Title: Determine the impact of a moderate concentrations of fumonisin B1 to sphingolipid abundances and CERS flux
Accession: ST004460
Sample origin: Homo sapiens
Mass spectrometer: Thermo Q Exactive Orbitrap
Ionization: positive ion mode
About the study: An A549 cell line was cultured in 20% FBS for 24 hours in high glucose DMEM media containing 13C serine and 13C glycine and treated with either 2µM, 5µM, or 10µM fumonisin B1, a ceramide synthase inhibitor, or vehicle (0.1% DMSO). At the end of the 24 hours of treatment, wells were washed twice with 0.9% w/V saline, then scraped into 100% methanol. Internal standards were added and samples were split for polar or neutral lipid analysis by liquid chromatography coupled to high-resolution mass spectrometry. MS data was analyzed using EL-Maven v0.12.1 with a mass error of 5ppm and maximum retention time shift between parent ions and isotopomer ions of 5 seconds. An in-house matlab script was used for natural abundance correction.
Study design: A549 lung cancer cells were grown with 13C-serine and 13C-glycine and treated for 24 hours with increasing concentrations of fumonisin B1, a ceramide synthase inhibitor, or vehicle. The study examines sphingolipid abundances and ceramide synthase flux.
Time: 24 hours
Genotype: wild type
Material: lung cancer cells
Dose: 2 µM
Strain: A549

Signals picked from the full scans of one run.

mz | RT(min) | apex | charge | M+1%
748.611 | 12.58 | 8.5e5 | - | -
846.638 | 12.58 | 5.3e5 | - | -
756.553 | 12.58 | 2.5e5 | - | -
1546.171 | 12.58 | 2.3e5 | - | -
578.523 | 12.58 | 2.1e5 | - | -
990.284 | 12.58 | 2.0e5 | 2 | 94
835.658 | 12.59 | 1.5e6 | 1 | 41
1628.253 | 12.59 | 5.9e5 | 1 | 92
1587.209 | 12.59 | 5.1e5 | - | -
1582.177 | 12.59 | 3.8e5 | - | -
532.466 | 12.59 | 2.4e5 | - | -
775.595 | 12.59 | 1.4e6 | - | -
927.742 | 12.59 | 5.9e5 | 1 | 67
832.699 | 12.59 | 5.6e5 | - | -
766.693 | 12.59 | 4.2e5 | - | -
831.664 | 12.59 | 3.9e5 | 1 | 50
820.586 | 12.59 | 3.4e5 | - | -
782.285 | 12.59 | 2.4e5 | - | -
537.536 | 12.59 | 2.3e5 | - | -
832.622 | 12.59 | 2.2e5 | - | -
1477.083 | 12.59 | 2.1e5 | - | -
852.589 | 12.60 | 1.0e6 | 1 | 51
833.703 | 12.60 | 1.0e6 | 1 | 49
972.735 | 12.60 | 3.0e5 | - | -
840.709 | 12.60 | 2.7e5 | - | -
623.504 | 12.60 | 2.6e5 | - | -
780.554 | 12.60 | 2.1e5 | - | -
558.434 | 12.60 | 2.0e5 | - | -
738.625 | 12.60 | 1.7e5 | - | -
658.541 | 12.61 | 1.3e6 | 1 | 46
742.576 | 12.61 | 8.8e5 | 1 | 45
793.571 | 12.61 | 5.6e5 | - | -
663.495 | 12.61 | 4.8e5 | - | -
641.515 | 12.61 | 4.4e5 | 1 | 60
643.566 | 12.61 | 3.9e5 | - | -
1592.199 | 12.61 | 1.9e5 | - | -
883.691 | 12.62 | 1.1e6 | 1 | 50
982.272 | 12.62 | 8.1e5 | 1 | 41
790.679 | 12.62 | 7.0e5 | - | -
313.274 | 12.62 | 4.7e5 | - | -
795.635 | 12.62 | 4.1e5 | - | -
778.333 | 12.62 | 2.9e5 | - | -
707.542 | 12.62 | 2.1e5 | - | -
958.881 | 12.62 | 2.1e5 | - | -
1339.884 | 12.62 | 1.6e5 | - | -
886.631 | 12.63 | 8.4e5 | 1 | 63
1569.201 | 12.63 | 4.7e5 | 1 | 66
806.569 | 12.63 | 3.7e5 | 1 | 66
799.544 | 12.63 | 1.8e5 | - | -
816.552 | 12.63 | 1.6e5 | - | -
613.556 | 12.64 | 1.0e6 | - | -
825.647 | 12.64 | 7.9e5 | 1 | 33
1295.367 | 12.64 | 5.6e5 | 1 | 83
1294.366 | 12.64 | 4.1e5 | - | -
694.708 | 12.64 | 3.3e5 | 1 | 53
790.575 | 12.64 | 2.2e5 | - | -
338.342 | 12.64 | 2.0e5 | - | -
976.731 | 12.64 | 1.9e5 | - | -
1503.149 | 12.64 | 1.8e5 | - | -
807.677 | 12.65 | 6.0e5 | - | -
1508.144 | 12.65 | 2.3e5 | 1 | 122
800.600 | 12.65 | 2.0e5 | - | -
1550.147 | 12.65 | 1.8e5 | - | -
850.777 | 12.66 | 1.0e6 | - | -
818.569 | 12.66 | 4.0e5 | - | -
781.585 | 12.66 | 3.7e5 | - | -
778.656 | 12.66 | 3.0e5 | - | -
820.573 | 12.66 | 3.0e5 | - | -
809.652 | 12.66 | 2.7e5 | - | -
1593.203 | 12.66 | 1.8e5 | - | -
640.318 | 12.66 | 1.6e5 | - | -
907.691 | 12.66 | 1.4e6 | 1 | 64
852.648 | 12.66 | 1.2e6 | 1 | 58
800.558 | 12.66 | 6.9e5 | - | -
867.658 | 12.66 | 3.3e5 | - | -
935.884 | 12.66 | 1.5e5 | - | -
802.668 | 12.68 | 1.4e6 | - | -
622.605 | 12.68 | 5.6e5 | 1 | 42
823.659 | 12.68 | 5.5e5 | - | -
832.585 | 12.68 | 2.9e5 | - | -
793.594 | 12.68 | 2.4e5 | - | -
602.588 | 12.68 | 2.0e5 | - | -
910.631 | 12.68 | 1.5e5 | - | -
620.598 | 12.69 | 8.7e5 | 1 | 45
914.665 | 12.69 | 6.3e5 | 1 | 58
786.638 | 12.69 | 5.5e5 | 1 | 54
563.540 | 12.69 | 4.1e5 | - | -
854.673 | 12.69 | 2.4e5 | - | -
821.652 | 12.70 | 1.7e6 | - | -
634.541 | 12.70 | 5.9e5 | 1 | 37
726.543 | 12.71 | 7.5e5 | 1 | 41
1152.800 | 12.71 | 5.8e5 | 1 | 73
339.290 | 12.71 | 3.8e5 | - | -
517.447 | 12.71 | 3.0e5 | - | -
1174.781 | 12.71 | 2.5e5 | 1 | 62
617.515 | 12.71 | 2.4e5 | - | -
639.497 | 12.71 | 2.3e5 | - | -
599.504 | 12.71 | 1.5e5 | - | -
692.692 | 12.72 | 3.2e5 | - | -
572.526 | 12.72 | 2.6e5 | - | -
757.595 | 12.72 | 2.3e5 | - | -
673.650 | 12.72 | 1.7e5 | - | -
575.504 | 12.72 | 1.7e6 | 1 | 40
537.488 | 12.72 | 5.2e5 | 1 | 44
675.666 | 12.72 | 3.6e5 | 1 | 46
681.582 | 12.72 | 2.7e5 | - | -
822.602 | 12.73 | 1.8e6 | 1 | 58
684.557 | 12.73 | 1.1e6 | 1 | 48
837.686 | 12.73 | 8.3e5 | 1 | 71
615.497 | 12.73 | 7.2e5 | 1 | 43
531.463 | 12.73 | 5.7e5 | - | -
667.530 | 12.73 | 2.4e5 | - | -
610.541 | 12.74 | 1.6e6 | - | -
844.584 | 12.74 | 3.1e5 | 1 | 60
706.576 | 12.75 | 1.8e6 | 1 | 53
824.612 | 12.75 | 1.7e6 | 1 | 45
828.684 | 12.75 | 1.5e6 | - | -
689.512 | 12.75 | 3.6e5 | 1 | 51
503.431 | 12.75 | 3.1e5 | - | -
648.620 | 12.75 | 3.1e5 | - | -
861.674 | 12.75 | 1.6e5 | - | -
827.681 | 12.76 | 1.1e6 | - | -
839.692 | 12.76 | 1.1e6 | - | -
853.726 | 12.76 | 5.9e5 | - | -
912.647 | 12.76 | 5.6e5 | 1 | 61
619.567 | 12.76 | 4.7e5 | 1 | 46
810.638 | 12.76 | 4.0e5 | 1 | 41
798.541 | 12.76 | 3.9e5 | - | -
850.665 | 12.77 | 8.9e5 | - | -
1228.015 | 12.77 | 2.0e5 | - | -
1542.182 | 12.77 | 1.6e5 | - | -
877.664 | 12.78 | 1.6e6 | 1 | 53
605.624 | 12.78 | 1.0e6 | 1 | 38
851.663 | 12.78 | 8.1e5 | 1 | 54
622.650 | 12.78 | 5.6e5 | 1 | 49
874.653 | 12.78 | 4.6e5 | - | -
310.311 | 12.78 | 3.7e5 | - | -
1130.128 | 12.78 | 2.8e5 | 1 | 71
936.804 | 12.78 | 2.7e5 | - | -
1153.113 | 12.78 | 2.7e5 | - | -
899.647 | 12.78 | 2.5e5 | 1 | 56
603.608 | 12.78 | 2.4e5 | - | -
627.605 | 12.78 | 1.9e5 | - | -
1152.110 | 12.78 | 1.7e5 | - | -
815.554 | 12.78 | 1.6e5 | - | -
807.664 | 12.79 | 3.7e5 | - | -
603.523 | 12.79 | 2.3e5 | - | -
1506.121 | 12.79 | 1.7e5 | 1 | 77
1087.158 | 12.79 | 2.0e5 | 1 | 77
869.701 | 12.79 | 2.0e5 | - | -
325.126 | 12.79 | 1.6e5 | - | -
775.543 | 12.80 | 5.1e5 | - | -
689.645 | 12.80 | 3.8e5 | 1 | 52
854.729 | 12.80 | 3.3e5 | - | -
768.531 | 12.80 | 3.0e5 | - | -
875.658 | 12.80 | 3.0e5 | 1 | 68
644.534 | 12.80 | 2.6e5 | - | -
503.108 | 12.80 | 2.4e5 | - | -
857.680 | 12.80 | 1.5e5 | - | -
1570.216 | 12.80 | 1.5e5 | - | -
660.557 | 12.81 | 1.0e6 | 1 | 50
888.328 | 12.81 | 6.6e5 | 1 | 36
905.354 | 12.81 | 3.8e5 | - | -
392.293 | 12.81 | 3.4e5 | - | -
1518.188 | 12.81 | 2.1e5 | 1 | 89
919.853 | 12.81 | 2.1e5 | - | -
960.896 | 12.81 | 2.0e5 | - | -
863.634 | 12.82 | 8.7e5 | - | -
1460.144 | 12.82 | 6.8e5 | 1 | 113
999.822 | 12.82 | 5.6e5 | 1 | 39
1482.127 | 12.82 | 3.3e5 | 1 | 100
1510.160 | 12.82 | 3.3e5 | 1 | 115
940.681 | 12.82 | 3.3e5 | 1 | 89
886.788 | 12.82 | 2.0e5 | - | -
849.661 | 12.83 | 7.4e5 | - | -
646.614 | 12.83 | 5.1e5 | 1 | 51
643.530 | 12.83 | 5.0e5 | - | -
639.572 | 12.83 | 4.4e5 | 1 | 64
665.512 | 12.83 | 4.4e5 | 1 | 49
841.679 | 12.83 | 3.6e5 | 1 | 57
625.520 | 12.83 | 2.5e5 | - | -
903.681 | 12.83 | 2.0e5 | 1 | 60
1502.190 | 12.83 | 1.6e5 | 1 | 118
802.573 | 12.84 | 1.2e6 | 1 | 48
855.697 | 12.84 | 2.8e5 | 1 | 69
601.487 | 12.84 | 2.5e5 | - | -
664.625 | 12.84 | 2.5e5 | - | -
824.556 | 12.84 | 2.4e5 | - | -
767.696 | 12.84 | 1.7e5 | - | -
399.251 | 12.84 | 1.6e5 | - | -
1173.088 | 12.84 | 1.6e5 | - | -
808.668 | 12.85 | 1.4e6 | 1 | 63
624.502 | 12.85 | 9.5e5 | 1 | 35
1194.068 | 12.85 | 9.3e5 | 1 | 72
567.529 | 12.85 | 7.4e5 | - | -
563.504 | 12.85 | 6.2e5 | - | -
602.567 | 12.85 | 5.8e5 | - | -
586.546 | 12.85 | 5.5e5 | - | -
555.424 | 12.85 | 5.2e5 | 1 | 45
572.450 | 12.85 | 3.3e5 | 1 | 54
